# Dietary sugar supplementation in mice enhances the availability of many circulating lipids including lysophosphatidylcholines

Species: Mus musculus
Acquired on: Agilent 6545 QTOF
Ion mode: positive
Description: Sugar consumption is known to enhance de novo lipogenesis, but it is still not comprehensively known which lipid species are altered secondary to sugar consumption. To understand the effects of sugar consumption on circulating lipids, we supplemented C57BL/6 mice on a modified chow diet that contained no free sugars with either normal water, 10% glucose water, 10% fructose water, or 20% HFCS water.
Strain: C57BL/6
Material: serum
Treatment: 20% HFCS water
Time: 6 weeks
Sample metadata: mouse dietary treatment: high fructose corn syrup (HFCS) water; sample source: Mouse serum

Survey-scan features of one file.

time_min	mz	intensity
15.28	907.5	4.3e2
15.28	284.3	4.3e2
15.29	828.6	8.8e2
15.29	758.6	8.1e2
15.29	902.6	5.3e2
15.29	736.6	4.6e2
15.29	885.6	3.3e2
15.30	856.6	4.1e2
15.30	531.4	3.8e2
15.31	803.6	4.0e2
15.32	734.6	6.1e2
15.36	660.5	3.5e2
15.37	332.3	1.0e3
15.38	318.3	2.1e3
15.44	422.4	5.5e2
15.44	286.9	3.8e2
15.50	502.4	1.2e3
15.50	616.5	4.3e2
15.50	542.4	9.5e2
15.51	464.4	4.2e2
15.52	805.6	3.8e2
15.53	565.5	3.8e2
15.54	783.6	1.7e3
15.54	486.4	6.5e2
15.54	716.4	3.3e2
15.55	528.4	3.7e2
15.55	551.5	7.3e2
15.60	660.5	4.1e2
15.60	286.9	3.7e2
15.63	708.5	3.2e2
15.64	484.4	4.0e2
15.65	856.6	3.5e2
15.65	740.6	3.9e2
15.68	528.4	3.5e2
15.69	756.6	1.8e3
15.69	716.4	3.7e2
15.71	637.5	3.3e2
15.72	923.5	3.5e2
15.74	793.5	5.0e2
15.74	901.5	4.8e2
15.74	778.5	3.6e2
15.74	744.5	3.9e2
15.75	601.5	3.3e2
15.75	741.5	3.3e2
15.76	777.6	4.9e2
15.76	777.1	4.3e2
15.77	864.6	1.0e3
15.77	928.6	8.8e2
15.77	887.5	6.9e2
15.78	794.6	4.1e2
15.78	1180.3	4.0e2
15.78	776.6	3.8e2
15.78	889.5	3.5e2
15.79	184.1	9.7e2
15.79	1027.5	7.9e2
15.79	651.5	7.8e2
15.79	911.6	6.9e2
15.79	933.5	5.8e2
15.79	1179.8	3.4e2
15.79	1509.1	3.2e2
15.79	850.6	6.4e2
15.80	928.6	1.4e3
15.80	1265.8	4.7e2
15.80	1623.6	3.6e2
15.81	1231.3	2.0e3
15.81	817.6	1.1e3
15.81	777.6	3.9e2
15.82	864.6	9.1e2
15.82	1319.8	4.2e2
15.83	1004.5	2.5e3
15.83	1232.3	2.5e3
15.83	1634.6	9.7e2
15.83	818.1	9.3e2
15.83	938.5	4.9e2
15.83	784.6	4.9e2
15.83	1330.3	4.5e2
15.83	1341.8	3.8e2
15.83	1274.3	3.5e2
15.84	830.1	1.2e3
15.84	888.5	6.4e2
15.84	1330.8	5.7e2
15.84	886.5	1.2e3
15.84	318.3	6.5e2
15.84	776.6	6.1e2
15.84	928.0	4.4e2
15.84	1274.8	4.1e2
15.85	1026.5	1.4e3
15.85	846.5	1.2e3
15.85	706.5	8.6e2
15.85	1048.5	7.9e2
15.85	964.5	6.7e2
15.85	927.5	5.8e2
15.85	939.0	5.2e2
15.85	1331.3	5.0e2
15.85	1342.3	4.4e2
15.85	890.5	3.6e2
15.87	897.5	2.6e3
15.88	913.5	2.5e3
15.88	1049.5	4.5e2
15.88	965.5	4.1e2
